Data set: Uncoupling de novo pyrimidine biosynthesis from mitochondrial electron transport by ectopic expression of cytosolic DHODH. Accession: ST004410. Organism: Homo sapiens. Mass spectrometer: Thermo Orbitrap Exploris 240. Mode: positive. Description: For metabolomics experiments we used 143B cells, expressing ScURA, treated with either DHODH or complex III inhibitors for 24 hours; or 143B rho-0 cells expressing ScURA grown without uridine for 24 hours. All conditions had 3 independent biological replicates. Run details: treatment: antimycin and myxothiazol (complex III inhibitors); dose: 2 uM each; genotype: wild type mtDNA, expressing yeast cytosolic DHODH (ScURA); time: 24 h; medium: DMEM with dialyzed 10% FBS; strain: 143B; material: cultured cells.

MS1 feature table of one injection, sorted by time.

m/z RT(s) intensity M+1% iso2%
217.120 26 8.5e4 - -
103.087 30 7.5e5 - -
111.092 30 6.7e5 - -
126.103 30 5.7e5 - -
85.076 30 5.6e5 - -
128.118 30 3.3e5 - -
130.098 30 2.9e5 - -
98.071 30 2.5e5 - -
153.113 30 1.9e5 - -
102.066 30 1.8e5 - -
97.076 30 1.6e5 - -
129.102 30 1.6e5 - -
128.082 30 1.4e5 - -
169.108 30 1.4e5 - -
73.076 30 1.4e5 - -
140.082 30 1.4e5 - -
124.087 30 1.2e5 - -
84.056 30 9.8e4 - -
181.108 30 9.0e4 - -
98.071 51 7.4e5 - -
85.076 51 6.7e5 - -
103.087 51 6.2e5 - -
168.069 51 4.8e5 - -
140.082 51 4.2e5 - -
112.087 51 3.9e5 - -
129.102 51 3.2e5 - -
117.066 51 2.8e5 - -
83.060 51 2.4e5 - -
60.044 51 2.1e5 - -
124.087 51 1.9e5 - -
115.087 51 1.6e5 - -
127.087 51 1.5e5 - -
113.071 51 1.5e5 - -
110.071 51 1.4e5 - -
129.066 51 1.3e5 - -
89.071 51 1.1e5 - -
208.119 51 1.1e5 - -
131.082 51 8.9e4 - -
122.071 51 8.4e4 - -
172.109 51 8.0e4 - -
99.092 51 7.8e4 - -
145.097 51 7.6e4 - -
106.086 51 7.6e4 - -
143.081 51 7.6e4 - -
163.097 51 7.0e4 - -
212.150 51 6.9e4 - -
156.149 51 6.9e4 - -
193.107 51 6.3e4 - -
104.107 51 6.1e4 - -
194.085 53 6.8e5 - -
445.165 59 9.3e4 - -
594.339 64 8.6e5 36 -
520.355 64 6.0e5 33 -
237.087 64 4.3e5 - -
566.307 64 3.9e5 - -
580.323 64 3.9e5 - -
497.280 64 1.4e5 - -
475.297 65 4.8e5 38 -
494.347 65 4.0e5 41 -
563.296 65 3.8e5 - -
536.390 65 3.4e5 43 -
550.447 65 3.3e5 29 -
61.031 65 2.5e5 - -
624.442 65 2.4e5 49 -
512.195 65 2.4e5 - -
655.420 65 2.3e5 - -
712.495 65 1.8e5 - -
504.322 65 1.2e5 - -
552.197 66 1.0e6 46 28
690.458 66 9.4e5 46 -
507.234 66 7.5e5 39 -
359.125 66 7.1e5 28 -
371.101 66 6.3e5 28 22
746.484 66 5.8e5 46 -
706.453 66 5.0e5 47 -
602.429 66 4.6e5 56 -
442.162 66 4.5e5 - -
568.457 66 4.5e5 39 -
413.267 66 4.1e5 - -
628.195 66 3.9e5 64 -
226.926 66 3.9e5 - -
452.337 66 3.3e5 - -
646.456 66 3.3e5 - -
297.082 66 2.7e5 - -
538.145 66 2.6e5 47 -
672.447 66 2.6e5 - -
626.216 66 2.5e5 - -
511.188 66 2.5e5 - -
612.164 66 2.4e5 - -
702.214 66 2.4e5 - -
637.494 66 2.3e5 - -
878.577 66 2.2e5 - -
580.416 66 2.2e5 - -
688.442 66 2.1e5 - -
646.432 66 2.1e5 - -
273.149 66 2.1e5 - -
596.488 66 2.0e5 - -
81.395 66 2.0e5 - -
389.112 66 1.9e5 - -
371.316 66 1.8e5 - -
533.262 66 1.7e5 - -
412.379 66 1.6e5 - -
690.481 66 1.6e5 - -
472.226 66 1.5e5 - -
74.940 66 1.5e5 - -
822.563 66 1.5e5 - -
165.055 66 1.5e5 - -
792.527 66 1.3e5 - -
122.550 66 1.3e5 - -
642.772 66 1.3e5 - -
705.526 67 9.9e5 - -
756.554 67 8.4e5 66 -
492.195 67 7.1e5 28 -
701.559 67 6.9e5 49 -
634.453 67 6.1e5 35 -
678.479 67 5.2e5 32 -
590.427 67 5.1e5 - -
702.493 67 4.6e5 44 -
722.505 67 4.3e5 40 -
510.186 67 4.2e5 - -
471.177 67 4.1e5 36 -
226.925 67 4.0e5 - -
502.183 67 4.0e5 36 -
554.176 67 3.9e5 42 -
766.532 67 3.6e5 - -
122.050 67 3.5e5 - -
122.302 67 3.5e5 - -
804.554 67 3.1e5 - -
830.569 67 3.0e5 - -
558.403 67 2.9e5 82 -
480.158 67 2.8e5 - -
778.536 67 2.8e5 64 -
810.598 67 2.5e5 - -
627.216 67 2.3e5 - -
810.553 67 2.3e5 - -
536.188 67 2.2e5 - -
175.096 67 2.2e5 - -
114.045 67 2.1e5 - -
297.108 67 1.9e5 - -
438.379 67 1.8e5 - -
681.484 67 1.8e5 - -
492.364 67 1.8e5 - -
261.148 67 1.7e5 - -
486.188 68 9.9e5 - -
650.439 68 6.5e5 39 -
718.538 68 4.1e5 - -
71.085 68 3.5e5 - -
675.544 68 3.5e5 56 -
546.257 68 3.1e5 - -
463.131 68 2.8e5 - -
460.172 68 2.8e5 - -
502.374 68 2.4e5 - -
411.156 68 2.0e5 - -
350.290 68 2.0e5 - -
113.132 68 2.0e5 - -
538.162 68 1.9e5 - -
532.385 68 1.6e5 - -
122.301 68 1.6e5 - -
424.363 68 1.4e5 - -
671.789 68 1.4e5 - -
718.489 68 1.3e5 - -
148.097 68 1.3e5 - -
706.539 69 1.0e6 54 -
806.570 69 8.9e5 63 -
610.184 69 8.8e5 58 36
784.586 69 8.0e5 60 -
780.554 69 7.1e5 49 -
536.165 69 5.1e5 - -
832.586 69 4.9e5 47 -
489.225 69 4.7e5 - -
744.554 69 3.5e5 - -
679.511 69 2.8e5 - -
663.454 69 2.6e5 52 -
81.395 69 2.5e5 - -
488.054 69 1.9e5 - -
84.286 69 1.8e5 - -
488.358 69 1.7e5 - -
167.034 69 1.7e5 - -
627.761 69 1.5e5 - -
414.269 69 1.4e5 - -
454.162 69 1.4e5 - -
792.591 69 1.2e5 - -
703.575 70 6.7e5 50 -
754.538 70 4.2e5 51 -
746.569 70 3.6e5 48 -
728.522 70 3.0e5 38 -
472.172 70 2.8e5 - -
776.580 70 2.8e5 - -
772.585 70 2.6e5 54 -
546.400 70 2.6e5 - -
834.600 70 2.3e5 - -
768.590 70 2.2e5 - -
365.207 70 1.8e5 - -
805.557 70 1.7e5 - -
576.411 70 1.5e5 - -
648.424 70 1.4e5 - -
689.559 70 1.4e5 - -
425.136 70 1.3e5 - -
279.159 71 1.0e6 - -
475.191 71 6.7e5 - -
